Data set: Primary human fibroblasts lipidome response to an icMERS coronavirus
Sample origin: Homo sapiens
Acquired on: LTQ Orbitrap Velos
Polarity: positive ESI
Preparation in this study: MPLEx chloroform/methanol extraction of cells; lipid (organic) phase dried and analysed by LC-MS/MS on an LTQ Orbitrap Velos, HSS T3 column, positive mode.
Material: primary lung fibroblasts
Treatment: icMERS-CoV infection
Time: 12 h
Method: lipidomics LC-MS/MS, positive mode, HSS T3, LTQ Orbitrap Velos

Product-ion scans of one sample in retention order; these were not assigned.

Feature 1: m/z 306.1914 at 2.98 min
mz,intensity
288.2048,100
232.1415,74
243.2159,71
289.1897,55
261.1493,38
115.0528,29
251.1112,29
169.1221,25
215.0619,21
225.1988,19
165.1454,18
97.1199,15
189.0754,14
278.2272,10
125.0260,9
271.1955,8
185.2173,8
143.1428,7
193.1924,7
111.0982,6
194.0932,6
109.0040,5
203.1772,5
190.0557,5
127.1672,5
174.0966,4
183.1671,4
248.1987,4

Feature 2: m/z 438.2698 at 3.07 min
mz,intensity
420.3046,100
421.3432,38
393.3465,38
341.2240,36
429.4809,31
375.2603,30
364.3192,15
113.0329,15
97.1026,13
123.0534,11
109.0827,10
406.3154,10
115.0195,9
111.0692,8
169.1690,8
329.1973,8
125.0511,8
140.9768,7
165.0294,7
157.1118,7
357.2866,7
171.0453,6
167.1380,6
99.0902,6
101.0292,5
301.3336,5
306.1808,5
374.3852,5

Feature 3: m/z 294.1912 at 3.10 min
mz,intensity
276.1396,100
230.9598,99
100.9417,46
122.9924,45
181.0388,34
220.1828,33
121.0530,19
277.1564,16
99.0437,12
131.0262,9
139.0616,4
259.2985,4
249.2513,4
97.0927,3
112.9398,3
258.1862,2
70.9870,2
156.9470,2
248.2815,2
59.0365,2
57.0279,2
141.1175,2
221.0037,2
179.9491,2
252.2794,2
266.1981,2
111.1384,2
197.1943,2

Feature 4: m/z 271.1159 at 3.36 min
mz,intensity
197.0761,100
137.0014,31
123.0308,24
253.2512,22
125.0214,16
112.9176,11
181.1108,10
139.1510,6
188.9883,5
171.1924,4
239.1732,4
183.1211,4
179.1068,4
138.0970,4
213.1429,4
83.0705,3
254.0733,3
140.1650,2
166.9516,2
209.2257,2
117.1046,1
243.2740,1
198.1192,1
163.8000,1
157.1242,1
128.9385,1

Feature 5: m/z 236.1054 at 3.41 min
mz,intensity
236.1049,100
219.1022,24
178.0629,22
97.0884,11
138.1278,2
177.0551,1
150.0315,1
179.1066,1
190.0620,1
218.0946,1
194.0586,1

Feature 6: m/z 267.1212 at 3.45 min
mz,intensity
136.0619,100
236.9622,23
267.1199,13
226.9047,4
104.9924,3
209.0787,2
133.0491,1

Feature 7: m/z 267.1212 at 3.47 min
mz,intensity
136.0225,100
249.2773,12
231.2760,10
136.8853,3
209.1986,3
153.0515,2
123.0696,2
250.1023,2
207.1396,2
203.1859,2
221.2675,2
97.1010,2
240.2851,2
95.0183,1
142.9310,1
239.2709,1

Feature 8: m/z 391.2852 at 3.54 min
mz,intensity
148.9472,100
279.1505,97
113.0900,42
167.0208,22
261.0669,11
278.0025,2
257.1216,2
307.2814,2
373.1852,2
242.9377,2
382.0471,2
374.0183,2
347.1383,2
301.1371,2
259.7742,1
251.1813,1
348.0065,1
252.9677,1
332.3560,1
317.2577,1

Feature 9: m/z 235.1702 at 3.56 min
mz,intensity
219.1182,100
217.1582,51
179.1625,17
128.9199,15
165.0865,10
110.1182,10
207.2379,10
138.1749,8
149.0924,5
151.1757,4

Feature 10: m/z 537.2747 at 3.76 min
mz,intensity
520.1838,100
504.2130,34
519.3911,18
372.1223,14
282.1012,12
406.1289,11
493.4155,10
475.2479,6
378.3542,6
510.3642,5
479.3868,5
405.2468,4
478.5181,4
377.3007,4
521.2776,4
371.0845,4
322.3523,4
379.3202,4
365.0422,4
297.1715,3
501.1833,3
329.3154,3
299.0263,3
300.2554,3
320.1730,3
528.4764,3
477.3301,2
171.1375,2

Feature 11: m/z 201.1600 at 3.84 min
mz,intensity
74.0865,100
138.0275,79
183.1026,56
156.0526,54
171.0805,39
168.1069,37
123.0474,18
184.1264,17
173.1294,17
102.0566,16
145.0009,14
100.0184,8
112.1060,6
165.1076,3
101.0115,3
128.0987,2
82.9999,2
160.0124,2
169.0596,2
85.0763,2
113.0930,2
56.0300,2
134.0175,1
111.1226,1
141.0928,1
124.0942,1

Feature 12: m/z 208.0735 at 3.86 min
mz,intensity
180.0740,100
126.0387,50
190.0793,11
188.2010,7
163.0995,6
176.0243,5
90.0528,2
147.0830,2
110.0074,2
191.2130,2
192.1696,1
180.8958,1
164.1198,1
174.1734,1

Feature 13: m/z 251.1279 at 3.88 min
mz,intensity
205.1225,100
149.0598,80
233.1173,63
251.1254,63
193.0840,15
241.9885,8
123.0804,7
163.1101,4
178.1234,4
125.0598,4
209.1181,4
191.1068,4
153.0688,3
233.1519,3
167.1073,3
135.1156,3
149.0982,3
121.1010,3
191.1449,2
223.9789,2
133.8532,2
107.0992,2

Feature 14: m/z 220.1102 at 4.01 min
mz,intensity
138.1193,100
161.9913,13
203.1200,12
185.1700,9
202.1925,7
192.1364,7
143.0153,6
160.0804,3
220.1064,3
127.1232,3
157.1329,2
178.1138,2
159.1249,1
145.1091,1
166.2166,1
151.1098,1
193.0754,1

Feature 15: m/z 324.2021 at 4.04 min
mz,intensity
140.1430,100
267.1217,87
209.0751,32
250.1012,26
110.8709,24

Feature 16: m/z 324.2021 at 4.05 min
mz,intensity
306.2299,100
289.2906,68
279.1922,57
307.2406,47
266.2164,40
237.1777,32
265.1780,29
267.2201,24
135.1645,22
138.1813,21
230.1941,19
305.3553,19
251.1757,17
282.2910,16
220.1338,16
210.0935,16
238.9716,15
211.1862,15
193.0792,14
123.0470,14
316.7320,14
140.1383,13
297.2649,12
296.2598,11
167.1893,11
238.1831,10
181.0558,10
290.2794,10

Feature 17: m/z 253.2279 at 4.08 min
mz,intensity
235.1403,100
195.0491,21
193.1698,12
153.0568,9
175.0917,8
211.1255,8
179.0578,7
123.0865,7
236.2646,6
140.1413,6
225.1756,4
217.1406,4
119.0438,3
207.2356,3
169.1304,3
143.1098,3
177.0754,3
233.1430,2
221.1910,2
165.0680,2
152.0115,2
197.0991,2
137.0546,2
223.2618,2
117.0423,2
108.9710,2
139.0590,2
113.0311,2

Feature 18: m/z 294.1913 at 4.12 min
mz,intensity
140.1435,100
123.0803,84
101.0599,63
236.1036,51
90.8899,43
168.9650,40
215.0626,36
266.1673,33

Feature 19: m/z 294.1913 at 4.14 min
mz,intensity
230.9916,100
276.1372,82
220.1324,30
101.0660,29
181.0978,23
122.9605,22
249.1750,21
121.0523,15
98.9850,14
277.1526,11
130.9520,11
236.0403,10
97.0602,6
237.1624,5
139.0881,5
259.1181,3
141.0871,3
213.0866,3
262.2104,3
57.0564,3
268.0163,2
252.2000,2
229.2263,2
234.1570,2
140.1640,2
173.1626,2
155.1464,2
261.1248,1

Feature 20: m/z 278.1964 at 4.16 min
mz,intensity
215.0494,100
181.1750,16
260.1787,15
261.1953,10
243.1879,4
101.0522,3
137.1768,3
213.9976,3
192.2126,3
119.0004,3
221.1557,2
195.0864,2
95.0313,2
143.1003,2
59.0150,2
162.1497,2
143.9923,2
215.8637,2
187.2120,2
97.0767,2
246.2088,1
127.1005,1
204.1652,1

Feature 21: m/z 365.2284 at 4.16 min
mz,intensity
307.1543,100
203.0543,66
349.8034,51
312.2882,49
95.9324,48
97.1165,47
157.8529,47
272.2158,44
128.1014,42

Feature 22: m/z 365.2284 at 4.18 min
mz,intensity
347.3110,100
305.3605,45
302.3102,38
348.3413,21
115.0570,21
333.2729,20
320.3370,16
321.3224,15
307.3791,14
245.2793,14
309.2928,13
277.3409,13
195.2177,12
276.3114,12
303.3038,12
98.1089,12
165.1862,12
291.3063,11
170.0519,10
280.2807,10
121.0563,9
137.1304,9
140.1583,9
206.1477,9
184.1542,9
95.0486,9
162.1161,9
237.1870,9

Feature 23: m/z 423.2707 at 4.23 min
mz,intensity
347.1634,100
405.3327,93
365.2783,55
364.4255,29
213.0615,25
293.2275,21
379.1052,20
363.2270,19
360.2211,19
242.2018,15
302.2695,15
123.0794,14
335.2690,14
406.2630,13
387.4355,12
156.1549,12
241.1397,11
275.1750,11
253.2177,11
192.0794,10
389.2061,9
305.3121,9
297.2796,8
329.3639,8
377.2636,8
223.1576,8
157.0287,8
367.1264,7

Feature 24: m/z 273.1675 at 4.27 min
mz,intensity
256.1581,100
255.2368,82
213.1514,42
230.1529,22
227.2039,19
138.1252,17
139.1008,16
231.0711,16
97.1202,15
241.2787,15
245.2201,15
123.0590,14
173.1386,13
217.2676,12
175.1095,10
229.1455,10
141.1074,9
74.0758,9
228.0427,8
172.1931,7
193.1074,6
157.0524,6
215.0804,6
199.2360,5
226.2306,5
144.1827,5
58.0147,5
243.1336,4

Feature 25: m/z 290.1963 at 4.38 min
mz,intensity
273.1379,100
227.0511,57
171.0545,44
126.9629,43
216.1258,33
245.2228,30
185.1924,29
255.2822,26
272.2945,24
258.1337,22
209.2438,16
109.1032,11
248.0943,11
244.1509,10
98.9904,9
113.0323,8
107.0631,8
228.2022,7
215.1982,7
187.1443,5
232.2071,5
233.1097,5
230.2421,4
218.1462,4
259.1163,4
167.1149,4
139.9963,4
249.1609,4

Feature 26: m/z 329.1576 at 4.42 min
mz,intensity
255.1277,100
197.0405,52
183.0041,24
136.9397,22
252.9583,14
181.0673,14
269.2029,12
195.1129,11
122.9882,10
250.9847,9
311.1856,9
139.0508,6
239.2019,6
138.1351,6
237.2067,5
165.0214,4
94.9811,3
312.2894,3
151.0404,2
284.2166,2
271.1614,2
211.2340,2
124.9468,1
297.2885,1
255.8036,1
213.1069,1
136.0327,1
229.0722,1

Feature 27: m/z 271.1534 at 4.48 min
mz,intensity
197.0909,100
253.1722,89
239.0807,76
139.0319,55
113.0233,33
211.1857,30
123.0569,29
169.9280,28
171.0830,25
183.1742,24
137.0789,19
165.0963,17
187.1820,14
181.1879,13
213.2435,10
199.1892,10
140.0833,10
155.1233,9
243.2605,8
254.3175,8
215.1245,7
167.0460,7
240.2722,6
99.0891,6
101.0764,6
125.1177,6
135.1310,5
179.2065,4

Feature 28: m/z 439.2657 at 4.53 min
mz,intensity
421.3221,100
379.3551,74
307.2723,48
381.1906,42
365.3404,35
422.3155,35
309.2346,23
281.1684,19
351.3835,17
410.2079,13
366.1587,13
209.1450,12
267.1833,12
389.9399,12
382.2632,11
407.3287,10
155.1669,10
251.9837,10
363.1588,10
354.2743,9
291.2608,9
301.2143,9
265.2756,9
251.0760,9
403.4048,9
319.1499,9
299.2634,8
409.3719,8

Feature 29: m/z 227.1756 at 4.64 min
mz,intensity
209.1375,100
169.0985,37
58.0823,31
167.1110,17
191.1362,15
99.1156,13
210.1709,9
181.1478,7
137.1393,7
185.1403,6
113.1361,5
163.1093,4
153.1136,4
138.9355,3
195.1552,3
165.1451,3
183.0577,2
151.1291,2
109.0686,2
100.1056,2
95.1095,1
127.0159,1
196.2186,1
213.0197,1
148.9054,1

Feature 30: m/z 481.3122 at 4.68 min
mz,intensity
405.3470,100
369.2867,75
387.3538,73
423.3144,56
463.5025,55
157.0485,36
436.2823,22
237.2271,11
437.3057,11
181.1210,11
464.4383,10
353.3158,10
123.1151,10
459.5052,9
121.0817,8
99.0130,8
461.6797,7
295.2390,7
377.2878,7
215.1848,7
445.1882,7
449.4183,6
213.1292,6
331.0904,5
197.0765,5
422.1388,5
279.2168,5
438.2753,5

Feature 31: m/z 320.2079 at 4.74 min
mz,intensity
303.2010,100
302.2439,37
285.2189,37
99.1303,28
157.0980,19
185.1066,19
226.9915,14
125.0699,13
139.1197,10
126.9991,10
235.2307,10
122.9402,9
257.3169,9
113.0405,9
167.1194,8
97.0506,8
245.2143,8
101.0592,8
179.2189,7
163.0904,7
161.1010,7
115.1448,7
275.2183,7
203.1778,6
110.9578,6
187.1418,5
169.0631,5
267.2230,5

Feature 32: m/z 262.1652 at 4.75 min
mz,intensity
149.0594,100
234.1569,57
136.9299,47
172.1559,42

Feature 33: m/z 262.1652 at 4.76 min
mz,intensity
227.0393,100
244.0573,61
245.1439,47
127.0689,24
217.1590,22
185.0895,14
209.1157,12
225.7814,11
230.2185,10
171.0488,9
206.0902,8
198.9693,6
137.0713,6
133.0075,5
112.9725,5
188.1632,5
99.0455,5
192.1534,5
161.8385,4
101.0562,4
170.0414,3
203.0491,3
245.7903,3
191.1954,2
221.9888,2
81.0435,2
149.0896,2
177.8739,2

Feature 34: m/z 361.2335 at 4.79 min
mz,intensity
287.1269,100
343.2769,96
344.3517,86
255.1807,75
298.2319,59
155.0030,58
316.2771,50
213.1745,42
197.0633,38
229.2268,34
269.2358,31
301.2337,28
227.1941,26
138.0731,26
153.0591,22
195.1775,22
303.3686,20
123.0876,20
258.1745,20
157.0308,18
315.2676,18
260.8178,17
249.1049,17
333.0868,17
181.1508,16
272.2758,16
108.0373,16
284.8880,14

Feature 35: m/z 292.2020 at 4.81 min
mz,intensity
209.2661,100
274.1990,99
247.1397,93
275.2363,62
229.0536,27
185.1517,24
113.1015,24
218.1917,21
115.0436,17
255.9188,17
257.1941,16
125.0754,14
235.1179,13
236.1606,13
188.1529,12
213.1081,11
233.1077,11
273.1932,11
241.2501,11
131.0822,10
169.1371,10
227.0473,10
191.9859,9
171.0572,9
210.1704,8
232.0605,8
239.1419,7
127.1646,6

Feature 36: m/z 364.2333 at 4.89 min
mz,intensity
346.2267,100
290.2001,53
301.0968,52
113.0132,32
123.0993,23
111.0340,22
347.0799,22
319.2057,18
306.8679,11
95.0050,11
320.3905,10
141.0298,10
101.0312,10
99.0417,10
109.1355,10
292.3314,9
139.0089,8
165.0988,8
127.0334,8
137.0502,8
318.2105,8
216.2261,7
276.3424,6
151.0912,6
97.0965,6
209.0815,6
201.1029,6
153.1574,6

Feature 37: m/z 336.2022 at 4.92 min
mz,intensity
140.1435,100
99.0816,62
299.3476,53
248.1090,44

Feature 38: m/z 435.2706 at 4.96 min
mz,intensity
389.2574,100
417.3150,77
390.3947,59
351.2486,42
372.3281,41
377.3373,35
418.2268,32
375.1547,25
323.1155,20
376.0398,18
321.0767,14
354.2698,13
171.1531,13
391.0123,12
400.4495,11
269.1739,11
295.2711,10
210.9097,9
314.1989,9
205.0900,8
303.1855,8
406.2258,7
333.2541,7
301.3742,7
157.1250,7
373.2291,7
179.0151,7
424.1731,7

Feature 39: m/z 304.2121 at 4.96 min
mz,intensity
168.0752,100
179.9334,99
213.9420,90
201.8702,89
121.0004,85
197.0931,83

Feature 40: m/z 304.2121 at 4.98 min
mz,intensity
259.1668,100
287.1544,73
286.3280,28
241.1157,19
269.1937,16
185.0415,15
113.0751,10
244.0417,9
121.0297,9
199.1261,8
169.1401,8
124.0750,8
109.1360,7
244.9154,7
221.1535,7
247.1949,7
123.1369,6
231.1875,6
99.1151,6
263.0293,6
127.1593,6
213.1190,6
95.0766,5
251.1994,5
262.2393,5
240.1851,4
141.1639,4
111.1180,4

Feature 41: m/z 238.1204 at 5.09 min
mz,intensity
156.1383,100
238.1205,34
180.0786,15
98.0962,14
138.1276,1

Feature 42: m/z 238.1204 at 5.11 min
mz,intensity
156.1108,100
180.0120,20
220.1224,17
221.2077,4
98.0465,3
179.1454,2
169.0961,2
206.1317,2
168.1313,2
192.1262,2
114.0893,1
113.1018,1
174.1750,1
196.1686,1

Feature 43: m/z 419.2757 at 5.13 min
mz,intensity
374.2441,100
401.2631,16
361.2282,11
363.2722,10
155.0460,9
402.2974,8
313.2733,7
211.1270,6
275.1336,6
325.2864,6
410.8161,5
269.1971,5
287.2034,5
326.9467,5
375.3672,5
311.3048,5
345.3752,5
293.2670,5
356.2250,5
253.2628,5
271.1157,4
359.0489,4
307.3210,4
387.2837,4
298.2136,4
299.3280,4
265.2555,4
258.0608,4

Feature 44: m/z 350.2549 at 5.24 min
mz,intensity
332.2768,100
292.3051,98
287.0612,66
187.0705,26
305.3112,23
123.0426,22
276.2390,19
194.0487,18
333.2594,18
125.0545,15
220.1296,14
236.1384,14
110.9790,12
318.3179,12
346.2681,11
315.2039,10
140.9438,10
297.2866,9
95.0213,9
269.2259,9
275.1806,8
266.1851,8
98.9890,8
137.1032,8
213.0055,7
263.2725,7
242.1879,6
129.0512,6

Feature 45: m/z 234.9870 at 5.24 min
mz,intensity
109.0049,100
170.9975,59
172.9945,58
234.9868,57
135.0207,15
217.0861,15
149.0599,14
179.1070,12
189.1282,6
177.1274,6
217.1239,6
189.0910,5
128.9536,5
193.1588,5
179.0703,4
175.1120,4
217.1596,4
161.0961,4
193.0861,3
161.0603,3
123.0807,3
113.0596,3
193.1229,3
177.0913,3
151.0756,3
135.0808,3
161.1325,3
191.1066,3

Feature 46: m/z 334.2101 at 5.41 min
mz,intensity
316.2133,100
251.1543,21
260.1255,15
317.2124,14
113.0037,12
169.1046,11
289.2494,11
250.1838,10
293.2202,9
292.3271,8
271.1686,8
171.1632,7
274.1783,5
187.1032,5
276.1277,5
188.0785,5
101.0311,5
253.1950,4
288.1757,4
302.2132,4
140.1238,4
131.9243,4
165.0628,3
159.9781,3
255.2043,3
327.4081,3
167.1103,3
125.0537,3

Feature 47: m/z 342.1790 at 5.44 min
mz,intensity
324.1373,100
297.1839,75
279.1894,43
325.2877,29
210.1354,19
194.0525,18
225.0849,17
254.1739,13
284.3208,11
239.1247,10
154.0988,9
192.1098,9
266.1280,9
243.2489,8
327.3176,8
278.3471,8
209.1225,8
223.2036,8
298.1481,7
178.9952,7
201.2072,7
142.1468,6
247.2140,6
282.1129,6
161.0034,6
306.2190,6
172.1041,6
130.0195,6

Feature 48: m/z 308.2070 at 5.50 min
mz,intensity
291.2104,100
290.2748,61
263.1804,38
101.0745,21
250.1204,18
248.2399,12
273.2087,9
207.1693,9
262.1295,8
166.1565,8
292.2036,8
293.2414,6
261.2059,6
272.3219,6
224.2514,6
275.3173,6
85.0787,5
206.2089,5
220.2144,5
210.1204,5
99.0914,5
245.2461,5
191.0745,4
150.0936,4
151.1548,4
109.0092,4
251.2844,4
138.0620,3

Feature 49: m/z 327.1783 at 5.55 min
mz,intensity
327.1785,100
98.9841,97
253.1414,78
123.0415,37
174.9924,22
267.1208,22
177.0889,21
195.0998,19
221.1146,18
209.0787,16
211.0950,14
295.1515,14
239.1259,13
197.0789,12
179.1042,9
137.0570,9
235.1298,9
181.0833,8
165.0895,8
217.1013,6
153.0682,5
279.1526,5
271.9291,5
176.0398,5
283.1364,5
223.0922,4
130.9143,4
223.1089,4

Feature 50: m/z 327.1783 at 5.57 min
mz,intensity
251.0851,100
195.0717,58
309.2171,52
253.1412,50
267.1140,41
123.0573,30
177.0706,24
174.9785,23
271.2081,22
221.1492,21
239.1795,19
211.1755,18
181.1081,15
197.0474,13
295.2532,12
136.9292,11
209.0922,10
179.0882,9
167.1489,9
226.1871,8
151.0895,8
235.2891,8
138.0496,8
98.9995,7
269.2076,7
164.0861,6
227.1695,6
165.1085,6

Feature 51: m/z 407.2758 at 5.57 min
mz,intensity
344.1971,100
362.2366,20
305.1704,19
325.0334,12
334.2123,10
304.1703,9
372.2262,8
311.3530,6
268.2006,6
106.0742,6
110.0674,5
